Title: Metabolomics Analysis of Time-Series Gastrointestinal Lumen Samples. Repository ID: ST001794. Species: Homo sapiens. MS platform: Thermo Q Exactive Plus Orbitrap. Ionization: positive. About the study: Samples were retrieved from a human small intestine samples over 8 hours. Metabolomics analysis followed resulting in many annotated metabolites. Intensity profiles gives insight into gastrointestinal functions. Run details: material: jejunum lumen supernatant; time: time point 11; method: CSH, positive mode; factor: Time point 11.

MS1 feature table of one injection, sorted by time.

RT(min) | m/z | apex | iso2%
6.64 | 818.6748 | 1.8e5 | -
6.64 | 841.6606 | 1.6e5 | -
6.64 | 196.1806 | 1.5e5 | -
6.65 | 667.6926 | 1.5e5 | -
6.65 | 142.1596 | 1.2e5 | -
6.66 | 214.9577 | 1.9e5 | -
6.66 | 213.2286 | 1.8e5 | -
6.66 | 159.0272 | 1.4e5 | -
6.67 | 587.5511 | 4.0e5 | -
6.67 | 610.6270 | 3.2e5 | -
6.67 | 652.6744 | 3.2e5 | -
6.67 | 666.6902 | 3.0e5 | -
6.67 | 383.3648 | 1.5e5 | -
6.67 | 160.0150 | 1.4e5 | -
6.67 | 548.5062 | 1.4e5 | -
6.67 | 569.4353 | 1.3e5 | -
6.67 | 553.4612 | 1.3e5 | -
6.67 | 237.0772 | 1.2e5 | -
6.67 | 346.8824 | 1.2e5 | -
6.68 | 252.0467 | 1.6e5 | -
6.68 | 214.0362 | 5.6e5 | -
6.68 | 576.5375 | 1.2e5 | -
6.69 | 288.9233 | 5.4e5 | -
6.71 | 158.1910 | 1.4e5 | -
6.71 | 214.0329 | 6.7e5 | -
6.71 | 225.2101 | 2.6e5 | -
6.71 | 239.2257 | 2.4e5 | -
6.72 | 214.1199 | 1.3e5 | -
6.72 | 159.0271 | 1.3e5 | -
6.73 | 214.0679 | 1.9e5 | -
6.74 | 139.1235 | 7.2e5 | -
6.74 | 822.6464 | 5.7e5 | -
6.74 | 499.4527 | 2.4e5 | -
6.74 | 293.2489 | 1.6e5 | -
6.74 | 848.6615 | 1.5e5 | -
6.74 | 258.1508 | 1.5e5 | -
6.74 | 609.4879 | 1.5e5 | -
6.74 | 800.6641 | 3.0e5 | 17
6.74 | 724.4909 | 1.8e5 | -
6.74 | 605.5358 | 1.6e5 | -
6.74 | 679.4331 | 1.4e5 | -
6.77 | 334.2366 | 1.2e5 | -
6.78 | 824.6572 | 1.9e5 | -
6.79 | 209.2021 | 1.2e5 | -
6.81 | 131.1629 | 7.5e5 | -
6.81 | 196.1622 | 1.2e5 | -
6.81 | 214.1442 | 4.2e5 | -
6.81 | 214.0641 | 2.2e5 | -
6.81 | 813.6962 | 2.0e5 | -
6.81 | 788.6102 | 1.6e5 | -
6.81 | 196.1210 | 1.3e5 | -
6.83 | 805.5928 | 5.1e5 | 24
6.83 | 214.1062 | 4.6e5 | -
6.83 | 749.6264 | 3.5e5 | 15
6.83 | 196.1599 | 1.9e5 | -
6.84 | 784.6636 | 3.0e5 | -
6.84 | 812.6958 | 2.6e5 | -
6.84 | 159.0272 | 1.2e5 | -
6.84 | 138.1283 | 1.3e5 | -
6.85 | 196.1809 | 1.6e5 | -
6.86 | 787.6718 | 1.5e5 | -
6.86 | 602.8623 | 1.4e5 | -
6.87 | 278.8945 | 1.9e5 | -
6.87 | 534.8746 | 1.6e5 | -
6.88 | 604.5690 | 8.3e5 | -
6.88 | 575.5172 | 7.0e5 | -
6.88 | 214.1495 | 6.9e5 | -
6.88 | 562.5216 | 4.1e5 | -
6.88 | 356.9108 | 3.2e5 | -
6.88 | 606.5483 | 2.6e5 | -
6.88 | 318.2418 | 2.6e5 | -
6.88 | 634.6068 | 2.3e5 | -
6.88 | 492.4414 | 2.3e5 | -
6.88 | 848.6615 | 1.7e5 | -
6.88 | 219.1761 | 1.6e5 | -
6.88 | 294.2440 | 1.6e5 | -
6.88 | 663.4562 | 1.5e5 | -
6.88 | 218.0853 | 1.4e5 | -
6.88 | 608.5626 | 1.4e5 | -
6.88 | 534.4543 | 1.3e5 | -
6.88 | 548.7390 | 1.3e5 | -
6.88 | 228.2334 | 1.2e5 | -
6.88 | 551.5157 | 5.9e5 | -
6.88 | 149.0604 | 2.8e5 | -
6.88 | 499.4525 | 2.7e5 | -
6.88 | 589.5328 | 2.3e5 | -
6.88 | 1083.9337 | 1.5e5 | -
6.89 | 137.1272 | 3.3e5 | -
6.89 | 214.1130 | 1.9e5 | -
6.89 | 1084.9372 | 1.8e5 | -
6.89 | 205.1233 | 1.4e5 | -
6.89 | 591.5563 | 1.4e5 | -
6.90 | 135.1021 | 6.8e5 | -
6.90 | 532.4825 | 3.7e5 | -
6.90 | 590.5539 | 2.1e5 | -
6.90 | 137.3779 | 1.3e5 | -
6.91 | 214.0340 | 7.3e5 | -
6.91 | 137.1238 | 5.1e5 | -
6.91 | 137.3747 | 1.9e5 | -
6.91 | 163.1126 | 1.8e5 | -
6.91 | 196.1808 | 1.7e5 | -
6.91 | 220.0518 | 1.5e5 | -
6.91 | 144.1317 | 1.5e5 | -
6.91 | 548.2731 | 1.4e5 | -
6.91 | 304.1785 | 1.5e5 | -
6.92 | 800.6645 | 3.2e5 | -
6.92 | 200.1928 | 2.2e5 | -
6.92 | 354.8960 | 1.2e5 | -
6.92 | 607.5510 | 1.2e5 | -
6.93 | 822.6466 | 7.5e5 | 15
6.93 | 866.6731 | 3.8e5 | -
6.93 | 943.7405 | 3.3e5 | -
6.93 | 844.6909 | 2.7e5 | -
6.93 | 195.1866 | 1.5e5 | -
6.93 | 764.5768 | 1.5e5 | -
6.93 | 158.0355 | 1.3e5 | -
6.93 | 412.8544 | 1.2e5 | -
6.93 | 782.6528 | 1.2e5 | -
6.94 | 237.0774 | 1.5e5 | -
6.94 | 462.8752 | 1.2e5 | -
6.95 | 198.1775 | 2.8e5 | -
6.97 | 591.4983 | 4.3e5 | -
6.97 | 854.6725 | 2.4e5 | -
6.97 | 832.6902 | 1.7e5 | -
6.98 | 422.3281 | 1.4e5 | -
6.99 | 214.1462 | 7.4e5 | -
6.99 | 214.1096 | 3.0e5 | -
6.99 | 214.1166 | 1.8e5 | -
6.99 | 158.0200 | 1.2e5 | -
7.00 | 624.5521 | 4.1e5 | -
7.00 | 687.6674 | 1.5e5 | -
7.00 | 645.6217 | 4.4e5 | -
7.01 | 214.0679 | 2.1e5 | -
7.01 | 582.5526 | 1.8e5 | -
7.02 | 638.5196 | 7.5e5 | 15
7.02 | 758.2250 | 7.1e5 | 58
7.02 | 1012.8243 | 2.5e5 | -
7.02 | 701.6839 | 2.3e5 | -
7.02 | 621.5394 | 2.0e5 | -
7.02 | 196.1803 | 1.5e5 | -
7.02 | 180.1027 | 1.4e5 | -
7.02 | 346.8823 | 1.3e5 | -
7.03 | 196.1597 | 1.6e5 | -
7.07 | 214.1461 | 6.4e5 | -
7.07 | 803.5468 | 3.4e5 | -
7.07 | 596.6001 | 2.5e5 | -
7.07 | 173.0791 | 1.4e5 | -
7.07 | 196.1803 | 1.6e5 | -
7.07 | 198.1968 | 1.3e5 | -
7.09 | 643.5301 | 2.1e5 | -
7.10 | 214.0328 | 6.9e5 | -
7.10 | 570.5441 | 2.7e5 | -
7.10 | 565.5889 | 6.2e5 | -
7.10 | 806.6514 | 1.7e5 | -
7.11 | 616.5660 | 1.7e5 | -
7.11 | 594.5844 | 1.7e5 | -
7.12 | 592.5261 | 1.3e5 | -
7.13 | 214.1504 | 6.3e5 | -
7.13 | 214.1062 | 5.0e5 | -
7.13 | 593.6200 | 2.1e5 | -
7.13 | 283.2648 | 2.1e5 | -
7.13 | 214.0622 | 1.7e5 | -
7.13 | 281.2683 | 1.3e5 | -
7.13 | 142.0043 | 3.6e5 | -
7.13 | 856.6820 | 1.6e5 | -
7.13 | 397.3804 | 1.5e5 | -
7.14 | 383.3647 | 1.8e5 | -
7.15 | 214.1130 | 1.8e5 | -
7.15 | 213.2286 | 1.6e5 | -
7.16 | 196.1810 | 1.8e5 | -
7.16 | 824.6619 | 1.2e5 | -
7.18 | 922.7731 | 1.4e5 | -
7.18 | 950.8044 | 1.3e5 | -
7.19 | 927.7297 | 2.3e5 | -
7.19 | 352.2473 | 1.2e5 | -
7.20 | 214.0302 | 5.3e5 | -
7.20 | 258.1508 | 1.6e5 | -
7.20 | 198.1967 | 1.4e5 | -
7.20 | 210.0592 | 1.3e5 | -
7.20 | 410.8578 | 1.3e5 | -
7.22 | 214.1477 | 6.8e5 | -
7.23 | 159.0273 | 1.3e5 | -
7.24 | 214.1506 | 5.4e5 | -
7.25 | 836.6623 | 8.0e5 | 23
7.25 | 814.6802 | 3.0e5 | -
7.25 | 530.8629 | 1.5e5 | -
7.25 | 478.8455 | 1.2e5 | -
7.25 | 214.1445 | 4.6e5 | -
7.25 | 198.1775 | 2.9e5 | -
7.26 | 398.8991 | 1.4e5 | -
7.26 | 698.2573 | 1.2e5 | -
7.27 | 798.6423 | 1.2e5 | -
7.28 | 803.5974 | 2.8e5 | -
7.28 | 198.1785 | 2.2e5 | -
7.28 | 214.0305 | 5.2e5 | -
7.28 | 125.1078 | 4.8e5 | -
7.28 | 214.0644 | 1.4e5 | -
7.29 | 602.8626 | 1.2e5 | -
7.30 | 214.0679 | 2.1e5 | -
7.30 | 196.1803 | 1.6e5 | -
7.31 | 214.0335 | 7.1e5 | -
7.31 | 868.6883 | 6.0e5 | 18
7.31 | 846.7069 | 3.6e5 | 10
7.31 | 196.1600 | 1.7e5 | -
7.31 | 450.3596 | 1.6e5 | -
7.32 | 214.1163 | 1.9e5 | -
7.34 | 671.5250 | 2.9e5 | -
7.34 | 196.1796 | 1.7e5 | -
7.35 | 615.5822 | 2.2e5 | -
7.35 | 694.7208 | 1.7e5 | -
7.35 | 638.6585 | 1.6e5 | -
7.35 | 422.8837 | 1.3e5 | -
7.35 | 593.6003 | 4.8e5 | -
7.35 | 529.4636 | 2.9e5 | -
7.35 | 680.7055 | 2.1e5 | -
7.36 | 666.5694 | 2.5e5 | -
7.36 | 694.6007 | 1.5e5 | -
7.38 | 135.1021 | 5.9e5 | -
7.38 | 214.1128 | 1.6e5 | -
7.38 | 142.0043 | 3.9e5 | -
7.39 | 782.6481 | 5.7e5 | -
7.39 | 810.6802 | 3.7e5 | 24
7.39 | 747.6108 | 2.8e5 | -
7.39 | 765.6214 | 1.2e5 | -
7.41 | 803.5792 | 3.0e5 | -
7.41 | 850.6779 | 3.5e5 | -
7.41 | 667.5286 | 1.5e5 | -
7.41 | 820.6678 | 1.2e5 | -
7.41 | 790.6139 | 1.2e5 | -
7.43 | 214.0359 | 5.4e5 | -
7.43 | 196.1810 | 2.0e5 | -
7.44 | 214.1062 | 5.2e5 | -
7.44 | 198.1965 | 1.3e5 | -
7.44 | 893.5594 | 2.8e5 | -
7.44 | 608.6001 | 1.3e5 | -
7.44 | 830.7104 | 1.2e5 | -
7.45 | 556.8624 | 1.3e5 | -
7.48 | 138.1283 | 1.4e5 | -
7.48 | 469.3308 | 1.4e5 | -
7.48 | 198.1786 | 2.0e5 | -
7.48 | 196.1620 | 1.4e5 | -
7.48 | 159.0272 | 1.2e5 | -
7.49 | 213.2283 | 2.1e5 | -
7.49 | 214.9578 | 2.1e5 | -
7.50 | 214.1473 | 7.3e5 | -
7.51 | 198.1775 | 2.8e5 | -
7.51 | 214.1130 | 2.3e5 | -
7.52 | 610.5791 | 1.2e5 | -
7.54 | 214.0318 | 6.9e5 | -
7.54 | 214.1446 | 4.7e5 | -
7.54 | 315.2113 | 1.8e5 | -
7.54 | 237.0770 | 1.6e5 | -
7.54 | 215.1058 | 1.3e5 | -
7.54 | 140.9979 | 1.2e5 | -
7.55 | 828.6964 | 5.3e5 | 9
7.55 | 810.6822 | 3.7e5 | -
7.55 | 747.6102 | 2.1e5 | -
7.55 | 456.8579 | 1.2e5 | -
7.57 | 680.5847 | 1.3e5 | -
7.58 | 685.5403 | 1.1e5 | -
7.59 | 214.0358 | 6.2e5 | -
7.59 | 782.6480 | 1.9e5 | -
7.61 | 832.2443 | 6.3e5 | 68
7.61 | 835.2432 | 2.7e5 | -
7.61 | 642.6055 | 1.5e5 | -
7.62 | 614.5747 | 3.3e5 | -
7.62 | 130.1617 | 1.8e5 | -
7.62 | 158.0198 | 1.3e5 | -
7.62 | 302.1415 | 1.2e5 | -
7.63 | 635.5039 | 4.8e5 | -
7.63 | 871.5773 | 3.9e5 | 13
7.63 | 214.0678 | 1.9e5 | -
7.63 | 580.5404 | 1.6e5 | -
7.63 | 281.2682 | 1.4e5 | -
7.63 | 576.5375 | 1.2e5 | -
7.63 | 196.2195 | 1.1e5 | -
7.64 | 579.5368 | 2.5e5 | -
7.64 | 1010.8115 | 2.0e5 | -
7.64 | 893.5584 | 1.3e5 | -
7.64 | 195.1866 | 1.3e5 | -
7.64 | 615.5780 | 1.5e5 | -
7.65 | 1009.8083 | 1.8e5 | -
7.65 | 214.0609 | 1.2e5 | -
7.66 | 139.1235 | 7.7e5 | -
7.68 | 466.8870 | 1.9e5 | -
7.69 | 214.1131 | 1.5e5 | -
7.70 | 214.0643 | 1.9e5 | -
7.71 | 142.1596 | 1.2e5 | -
7.71 | 140.9976 | 1.2e5 | -
7.72 | 196.1806 | 1.6e5 | -
7.74 | 125.9867 | 1.3e5 | -
7.74 | 414.8697 | 1.2e5 | -
7.74 | 670.6137 | 3.2e5 | -
7.74 | 648.6314 | 1.9e5 | -
7.75 | 834.6826 | 1.5e5 | -
7.75 | 602.8625 | 1.2e5 | -
7.76 | 644.5979 | 4.7e5 | -
7.77 | 142.0043 | 3.7e5 | -
7.77 | 198.1776 | 3.3e5 | -
7.77 | 173.0792 | 2.0e5 | -
7.77 | 196.1621 | 1.6e5 | -
7.78 | 142.9968 | 3.2e5 | -
7.78 | 622.6160 | 3.0e5 | -
7.78 | 785.5871 | 1.5e5 | -
7.78 | 410.8577 | 1.2e5 | -
7.79 | 214.1166 | 1.4e5 | -
7.80 | 213.2286 | 1.9e5 | -
7.80 | 214.9576 | 1.9e5 | -
7.80 | 852.6926 | 1.6e5 | -
7.80 | 676.8666 | 1.5e5 | -
7.80 | 706.6344 | 1.3e5 | -
7.81 | 214.1499 | 5.7e5 | -
7.81 | 584.5597 | 1.5e5 | -
7.83 | 214.0312 | 6.6e5 | -
7.83 | 642.5854 | 4.3e5 | -
7.83 | 579.6043 | 1.6e5 | -
7.83 | 159.0272 | 1.3e5 | -
7.83 | 607.6355 | 1.1e5 | -
7.83 | 614.5534 | 4.1e5 | -
7.83 | 684.6307 | 2.2e5 | -
7.83 | 220.0518 | 1.5e5 | -
7.83 | 297.2631 | 1.5e5 | -
7.83 | 698.6471 | 1.4e5 | -
7.83 | 198.1967 | 1.3e5 | -
7.84 | 635.4826 | 2.5e5 | -
7.84 | 214.1129 | 2.2e5 | -
7.85 | 214.0335 | 7.2e5 | -
7.85 | 140.9978 | 1.2e5 | -
7.85 | 196.1194 | 1.2e5 | -
7.87 | 131.1634 | 7.5e5 | -
7.87 | 142.0044 | 3.6e5 | -
7.87 | 612.5953 | 2.8e5 | -
7.87 | 237.0770 | 1.4e5 | -
7.87 | 772.2764 | 1.3e5 | -
7.87 | 178.1346 | 1.3e5 | -
7.87 | 215.1059 | 1.2e5 | -
7.87 | 350.2556 | 1.6e5 | -
7.87 | 864.6926 | 1.5e5 | -
7.90 | 214.1096 | 3.1e5 | -
7.90 | 214.0679 | 3.0e5 | -
7.90 | 153.1392 | 2.3e5 | -
7.91 | 236.1686 | 1.7e5 | -
7.92 | 424.8985 | 2.2e5 | -
7.93 | 896.7201 | 1.7e5 | -
7.93 | 769.4537 | 1.7e5 | -
7.95 | 430.2452 | 2.6e5 | -
7.96 | 258.1508 | 1.8e5 | -
7.96 | 178.1235 | 1.3e5 | -
7.96 | 159.0272 | 1.2e5 | -
7.97 | 196.1666 | 3.9e5 | -
7.97 | 804.5500 | 1.6e5 | -
7.98 | 836.6983 | 1.6e5 | -
7.98 | 214.0608 | 1.5e5 | -
7.99 | 139.1235 | 6.5e5 | -
7.99 | 220.9352 | 2.4e5 | -
8.00 | 669.5404 | 3.6e5 | -
8.00 | 648.6108 | 1.6e5 | -
8.00 | 214.0680 | 1.4e5 | -
8.00 | 422.3279 | 1.3e5 | -
8.03 | 214.0304 | 5.7e5 | -
8.03 | 613.5734 | 3.3e5 | -
8.03 | 200.1928 | 1.7e5 | -
8.05 | 879.7117 | 1.3e5 | -
8.06 | 861.6617 | 2.3e5 | -
8.06 | 787.6024 | 1.5e5 | -
8.07 | 880.7244 | 1.5e5 | -
8.08 | 196.1806 | 1.7e5 | -
8.09 | 422.8837 | 1.8e5 | -
8.10 | 214.1441 | 3.7e5 | -
8.10 | 658.6138 | 2.7e5 | -
8.10 | 214.0645 | 2.0e5 | -
8.10 | 636.6318 | 1.4e5 | -
8.11 | 910.2605 | 1.7e5 | -
8.12 | 139.1235 | 7.0e5 | -
8.12 | 907.2645 | 5.7e5 | 48
8.12 | 813.5717 | 2.3e5 | -
8.12 | 214.1130 | 2.2e5 | -
8.12 | 478.8458 | 1.2e5 | -
8.12 | 906.2639 | 6.0e5 | -
8.12 | 214.1503 | 5.8e5 | -
8.12 | 933.2737 | 1.5e5 | 72
8.13 | 237.0770 | 1.6e5 | -
8.16 | 196.1810 | 1.5e5 | -
8.16 | 856.7278 | 2.2e5 | -
8.16 | 649.5197 | 1.6e5 | -
8.17 | 878.7099 | 5.7e5 | -
8.17 | 252.0468 | 1.5e5 | -
8.17 | 158.0199 | 1.3e5 | -
8.18 | 214.0302 | 5.3e5 | -
8.18 | 196.1622 | 1.4e5 | -
8.19 | 142.0044 | 4.1e5 | -
8.19 | 804.5497 | 1.9e5 | -
8.20 | 469.3308 | 1.2e5 | -
8.21 | 125.9867 | 1.2e5 | -
8.21 | 284.9115 | 1.2e5 | -
8.22 | 214.0679 | 1.6e5 | -
8.23 | 198.1965 | 1.4e5 | -
8.23 | 197.1681 | 1.2e5 | -
8.24 | 383.3648 | 1.8e5 | -
8.25 | 385.3804 | 1.2e5 | -
